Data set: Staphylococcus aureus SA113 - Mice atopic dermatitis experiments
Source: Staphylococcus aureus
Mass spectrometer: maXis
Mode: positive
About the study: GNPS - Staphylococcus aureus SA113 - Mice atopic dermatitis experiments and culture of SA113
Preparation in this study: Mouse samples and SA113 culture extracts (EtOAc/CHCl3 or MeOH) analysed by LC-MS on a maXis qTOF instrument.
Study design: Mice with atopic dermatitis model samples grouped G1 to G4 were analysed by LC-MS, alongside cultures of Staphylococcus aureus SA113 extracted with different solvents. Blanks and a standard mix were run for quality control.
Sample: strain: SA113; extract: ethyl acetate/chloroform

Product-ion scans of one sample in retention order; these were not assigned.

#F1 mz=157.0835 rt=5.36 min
strong (>30%): 157.085
medium (5-30%): 123.084 97.063
weak (<5%): 139.112 99.081

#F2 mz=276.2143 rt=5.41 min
strong (>30%): 200.164 201.170
medium (5-30%): 88.037 144.096 231.100 231.050 113.060 156.127 219.055

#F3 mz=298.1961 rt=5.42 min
strong (>30%): 298.199
medium (5-30%): 257.250 279.230 265.216 292.842 81.066
weak (<5%): 165.127 161.088 280.206 192.090

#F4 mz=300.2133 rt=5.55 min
strong (>30%): 224.166 300.218 180.136
medium (5-30%): 181.142 180.114 217.200 293.133 164.116 135.100 185.095

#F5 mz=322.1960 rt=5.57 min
strong (>30%): 322.199
medium (5-30%): 284.103 260.091 181.062
weak (<5%): 320.225 273.123 286.102 286.076

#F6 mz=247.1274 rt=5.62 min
strong (>30%): 135.101 141.093 243.049 187.136 127.076 170.128
medium (5-30%): 211.103 229.082 212.203 209.049

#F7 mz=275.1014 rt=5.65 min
strong (>30%): 275.104
medium (5-30%): 175.078 259.114 155.123 185.067 217.141 273.170 187.081 232.135 147.121

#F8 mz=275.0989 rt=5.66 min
strong (>30%): 161.001 273.104 221.120 211.981 257.222 256.120 196.146 185.074 255.227 203.131

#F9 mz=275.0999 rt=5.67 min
strong (>30%): 275.102
weak (<5%): 221.122 162.004 123.081 161.001 162.992 199.025 214.209 109.070 273.163

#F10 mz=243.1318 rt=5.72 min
strong (>30%): 183.169 185.152 185.077

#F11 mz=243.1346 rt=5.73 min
strong (>30%): 167.112 209.085 226.182 175.148 176.035

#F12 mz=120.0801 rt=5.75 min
strong (>30%): 120.081
medium (5-30%): 103.052

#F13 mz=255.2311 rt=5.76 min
strong (>30%): 199.169 177.160 213.190 227.125 237.219 191.179 208.223 195.119 170.109 245.070

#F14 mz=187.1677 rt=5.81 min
strong (>30%): 187.167
medium (5-30%): 163.116 85.103 135.082 103.072 117.096 171.061 146.956 172.093 151.077

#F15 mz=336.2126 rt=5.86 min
strong (>30%): 206.120 105.065
medium (5-30%): 138.061 239.227 319.260 334.313 115.110 334.169

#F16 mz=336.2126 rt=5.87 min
strong (>30%): 336.213
medium (5-30%): 261.142 206.117 105.069 115.116 230.082 226.957 191.180 156.160 169.098

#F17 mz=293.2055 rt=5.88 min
strong (>30%): 293.209
medium (5-30%): 291.183 291.135 275.206
weak (<5%): 195.050 249.147 253.950

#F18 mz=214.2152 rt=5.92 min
strong (>30%): 214.216
weak (<5%): 137.100 185.138 155.108 196.124 156.097 94.069 110.073 130.976 107.088

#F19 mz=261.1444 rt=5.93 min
strong (>30%): 261.147
medium (5-30%): 179.034 201.118 221.153
weak (<5%): 183.114

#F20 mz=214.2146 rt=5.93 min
strong (>30%): 214.218
medium (5-30%): 167.150 99.047 158.143 179.998 102.095 187.056
weak (<5%): 135.125

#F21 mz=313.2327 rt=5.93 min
strong (>30%): 313.237
medium (5-30%): 203.126 131.085 311.203 251.168 311.143 97.031 180.145 232.169 261.144

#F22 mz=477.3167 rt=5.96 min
strong (>30%): 239.164
medium (5-30%): 240.166 239.123
weak (<5%): 261.136 239.002 239.091 191.135 357.143 239.051 331.232

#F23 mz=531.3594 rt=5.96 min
strong (>30%): 293.207
medium (5-30%): 294.212 529.377 261.140 293.143
weak (<5%): 295.215 123.075 295.153 317.245 240.232

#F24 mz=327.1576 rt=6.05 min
strong (>30%): 91.054 181.102
medium (5-30%): 182.103 166.079 129.058 181.057 92.036
weak (<5%): 183.108 135.103 92.057

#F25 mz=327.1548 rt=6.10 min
strong (>30%): 91.054 181.102
medium (5-30%): 166.079 129.054 182.100 181.055 273.261 85.104 143.069 95.089

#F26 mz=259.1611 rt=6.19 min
strong (>30%): 257.248 201.105 183.141 217.165 224.213 252.052 243.164 117.083 251.116 211.209

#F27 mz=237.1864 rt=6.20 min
strong (>30%): 237.186 191.179
medium (5-30%): 219.176 137.134 181.121 155.108 220.182 202.168 109.099 192.181

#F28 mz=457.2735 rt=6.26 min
strong (>30%): 301.144 187.064 205.082 455.321 181.079 143.071 347.201 455.363 426.281 107.078

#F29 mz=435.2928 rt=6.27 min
strong (>30%): 103.076 157.084 301.142 417.278 89.026
medium (5-30%): 158.082 225.225 253.208 121.082 235.211

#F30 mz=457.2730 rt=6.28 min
strong (>30%): 457.279
medium (5-30%): 143.066 181.084 301.140 187.056 302.143 177.119 455.288 207.178 403.268

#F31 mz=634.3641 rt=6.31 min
strong (>30%): 356.221 301.141 357.225
medium (5-30%): 302.150
weak (<5%): 358.218

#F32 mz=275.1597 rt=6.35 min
strong (>30%): 275.163
medium (5-30%): 213.113 136.104 253.093 267.108

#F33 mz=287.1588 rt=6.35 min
strong (>30%): 287.159
medium (5-30%): 221.182 188.048 95.085 217.057 151.066 227.124 232.049 223.203
weak (<5%): 285.190

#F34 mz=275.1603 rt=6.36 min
strong (>30%): 275.160
medium (5-30%): 200.175 256.260 239.171

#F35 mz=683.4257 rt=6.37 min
strong (>30%): 683.434
medium (5-30%): 597.319
weak (<5%): 287.147 681.406 179.082 243.119 598.327 330.189 315.177 372.957

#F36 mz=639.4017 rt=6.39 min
strong (>30%): 639.410
weak (<5%): 553.295 554.304 636.463 637.475 337.107 363.287 303.142 375.259 555.363

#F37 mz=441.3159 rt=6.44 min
strong (>30%): 315.181 133.085
medium (5-30%): 165.097 317.181 209.121 316.188 247.217 140.086 177.113 135.087

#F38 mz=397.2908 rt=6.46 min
strong (>30%): 271.154
medium (5-30%): 272.162 165.093 121.067 177.114 292.236
weak (<5%): 255.174 361.272 395.273 333.327

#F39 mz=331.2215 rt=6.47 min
strong (>30%): 331.225
medium (5-30%): 220.133 125.098 96.994 239.232 248.162 265.876 286.051 248.243 329.165

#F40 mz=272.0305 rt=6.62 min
strong (>30%): 167.995
medium (5-30%): 168.991 270.179 169.998 225.236 270.286
weak (<5%): 218.204 135.102 200.152 235.203

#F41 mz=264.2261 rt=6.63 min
strong (>30%): 264.229 209.159
medium (5-30%): 161.127 107.088 221.133 166.057

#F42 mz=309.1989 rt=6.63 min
strong (>30%): 279.157 220.085 139.096 237.142 143.039 249.185 307.262 134.950 101.056 307.233

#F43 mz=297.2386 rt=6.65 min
strong (>30%): 297.240
medium (5-30%): 209.114 169.160 235.247 122.060 261.229 267.201 89.923 223.089 135.120

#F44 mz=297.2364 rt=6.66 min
strong (>30%): 297.240
medium (5-30%): 180.075 165.056 129.074 183.070 233.192 239.145 279.155 161.093 209.084

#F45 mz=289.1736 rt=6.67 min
strong (>30%): 289.177
weak (<5%): 200.170 259.198 169.088 111.117 146.103 254.212 177.998 157.188 193.882

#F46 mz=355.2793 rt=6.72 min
strong (>30%): 355.281
medium (5-30%): 331.308 314.987 103.057
weak (<5%): 335.318 79.019 179.064 251.017 99.060 215.084

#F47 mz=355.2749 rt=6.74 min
strong (>30%): 331.300
medium (5-30%): 184.163 314.987 353.159 314.294 332.297 278.701 313.277 291.266 333.300

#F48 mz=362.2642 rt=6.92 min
strong (>30%): 180.102 251.048
medium (5-30%): 120.082 362.270 302.248 181.105 330.237 252.048
weak (<5%): 331.240 163.073

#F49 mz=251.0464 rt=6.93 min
strong (>30%): 193.116 123.042 209.080
medium (5-30%): 191.061

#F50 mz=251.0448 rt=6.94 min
strong (>30%): 251.048
medium (5-30%): 233.036 126.029 249.177 191.069 197.098

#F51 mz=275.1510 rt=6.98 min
strong (>30%): 275.154
medium (5-30%): 183.093
weak (<5%): 221.104 259.070 196.974 255.246

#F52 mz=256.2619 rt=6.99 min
strong (>30%): 256.264
weak (<5%): 125.046 198.112 139.990 163.140 238.123 148.107 193.158 237.191 111.070

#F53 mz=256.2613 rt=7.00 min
strong (>30%): 256.262
weak (<5%): 254.249 241.219 83.081 102.093 179.109 183.138 199.138

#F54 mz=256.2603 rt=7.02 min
strong (>30%): 137.136 196.141 241.219 183.059 111.075 205.077 159.974

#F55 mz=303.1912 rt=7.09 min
strong (>30%): 303.194
medium (5-30%): 301.144 93.052 182.153 275.128 283.276
weak (<5%): 283.260

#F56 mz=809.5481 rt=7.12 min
strong (>30%): 809.558
weak (<5%): 370.314 116.081 805.606 482.211 350.268 439.269 109.092 806.600 607.095

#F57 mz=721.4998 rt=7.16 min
strong (>30%): 721.507
weak (<5%): 371.225 299.235 717.544 275.143 687.486 389.295 475.323 677.492 719.423

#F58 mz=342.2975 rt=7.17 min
strong (>30%): 90.057 342.296 137.131 167.182
medium (5-30%): 303.189 253.250 179.145 211.090 109.100 324.179

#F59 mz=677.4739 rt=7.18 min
strong (>30%): 677.481
weak (<5%): 371.216 329.155 436.261 137.066 428.287 449.317 353.262 327.174 368.259

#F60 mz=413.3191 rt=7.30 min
strong (>30%): 413.324
medium (5-30%): 191.010 303.133
weak (<5%): 304.140 172.997 212.153 331.296 209.076 190.962 172.974

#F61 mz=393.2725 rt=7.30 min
strong (>30%): 169.028
medium (5-30%): 170.029 195.128 98.983 391.340 89.059 281.154
weak (<5%): 197.197 333.280 255.213

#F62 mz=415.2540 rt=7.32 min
strong (>30%): 413.323 415.260 191.010
medium (5-30%): 303.131 304.139
weak (<5%): 99.989 287.205 103.080 271.238 397.216

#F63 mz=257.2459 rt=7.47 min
strong (>30%): 179.110 240.247 176.986 220.216 103.074 177.167 195.141 117.063 103.097 101.053

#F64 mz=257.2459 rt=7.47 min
strong (>30%): 257.244
medium (5-30%): 102.093 239.202 238.261 241.136 107.084 171.136 173.159 110.104 199.083

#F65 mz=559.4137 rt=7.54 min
strong (>30%): 559.419
weak (<5%): 302.061 101.064 557.264 299.052 268.994 227.066 374.086 351.289 103.079

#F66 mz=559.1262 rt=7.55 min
strong (>30%): 559.134
medium (5-30%): 373.108 357.074 301.047 238.145 117.093 249.991 161.097 282.050 224.121

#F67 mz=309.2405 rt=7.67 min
strong (>30%): 309.242
weak (<5%): 307.189 281.248 249.113 239.158 267.113 200.867 292.260 307.146 307.120

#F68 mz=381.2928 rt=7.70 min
strong (>30%): 381.293
medium (5-30%): 233.230 177.085 221.117 111.104 325.082 86.095 234.020 239.216
weak (<5%): 333.065

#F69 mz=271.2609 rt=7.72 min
strong (>30%): 271.264
medium (5-30%): 191.999 193.985 89.055 242.117 133.102 215.198 145.127 237.115
weak (<5%): 149.131

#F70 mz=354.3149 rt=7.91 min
strong (>30%): 331.303 354.319
medium (5-30%): 313.291 332.304 147.085 315.294 89.041 148.084 104.062
weak (<5%): 246.236

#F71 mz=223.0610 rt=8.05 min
strong (>30%): 223.060
medium (5-30%): 200.970 207.035 149.025 191.010 197.011 180.978

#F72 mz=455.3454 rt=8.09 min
strong (>30%): 455.349
medium (5-30%): 453.314 104.952 232.056 128.144 109.070 375.334 390.382 253.105 265.051

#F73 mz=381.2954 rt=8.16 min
strong (>30%): 381.297
medium (5-30%): 165.052
weak (<5%): 277.144 379.220 342.082 151.149 163.143 207.093 359.325 342.784

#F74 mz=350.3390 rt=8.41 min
strong (>30%): 350.343
medium (5-30%): 252.233
weak (<5%): 112.075 191.028 333.281 113.078 168.150 348.228 118.034 124.080

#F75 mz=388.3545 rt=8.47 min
strong (>30%): 388.357
medium (5-30%): 105.072 122.091
weak (<5%): 297.083 369.267 109.102 201.079 226.041

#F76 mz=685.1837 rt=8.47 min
strong (>30%): 223.061 371.103 355.075 445.125 372.104 429.090 359.029 430.091 285.013 299.062

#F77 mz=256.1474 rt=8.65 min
strong (>30%): 256.151
medium (5-30%): 219.214 124.087 221.068 178.082 195.135 171.132 201.122
weak (<5%): 107.045 238.232

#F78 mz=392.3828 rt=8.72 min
strong (>30%): 392.386
medium (5-30%): 198.188 254.249 251.116 212.196 126.139 333.157 279.156
weak (<5%): 122.072 297.292

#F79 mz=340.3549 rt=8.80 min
strong (>30%): 340.355
medium (5-30%): 338.338
weak (<5%): 321.318 97.104 149.138 233.280 172.171 95.086 252.048 109.106

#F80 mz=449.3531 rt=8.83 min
strong (>30%): 449.359
medium (5-30%): 167.035 149.023
weak (<5%): 141.166 307.188 150.029 168.038 142.166 447.339 447.261

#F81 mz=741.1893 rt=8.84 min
strong (>30%): 299.062 503.107
medium (5-30%): 281.051 429.089 359.032 300.062 239.093 301.056 504.104 355.068

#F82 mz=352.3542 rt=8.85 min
strong (>30%): 352.357
medium (5-30%): 277.042 123.120 245.085 224.102 176.140
weak (<5%): 292.180 192.774 221.113 312.306

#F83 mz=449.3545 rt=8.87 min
strong (>30%): 449.360
medium (5-30%): 149.026 167.036
weak (<5%): 168.011 447.348 307.185 429.359 168.037 196.120 98.983

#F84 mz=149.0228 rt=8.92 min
strong (>30%): 149.022
medium (5-30%): 121.031
weak (<5%): 86.578

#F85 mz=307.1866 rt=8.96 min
strong (>30%): 149.024 167.036
medium (5-30%): 190.050 266.240 181.071 305.186 266.042 177.915 305.164
weak (<5%): 305.092

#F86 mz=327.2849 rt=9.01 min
strong (>30%): 121.098 325.140 257.262 325.247

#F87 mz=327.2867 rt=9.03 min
strong (>30%): 327.286
medium (5-30%): 249.220 271.267 311.183 325.161 309.188 185.127 282.866 269.175 198.046

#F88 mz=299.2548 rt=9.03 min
strong (>30%): 299.259
medium (5-30%): 149.136 123.081 263.234 173.152
weak (<5%): 99.083 208.221 281.221

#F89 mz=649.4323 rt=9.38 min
strong (>30%): 649.430 200.931
medium (5-30%): 313.059 425.183 537.302
weak (<5%): 538.328 289.138 319.188 265.148 314.063

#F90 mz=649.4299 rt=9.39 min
strong (>30%): 649.437 200.934
medium (5-30%): 313.060 425.181 537.302 538.312
weak (<5%): 314.068 426.173 233.094 405.207
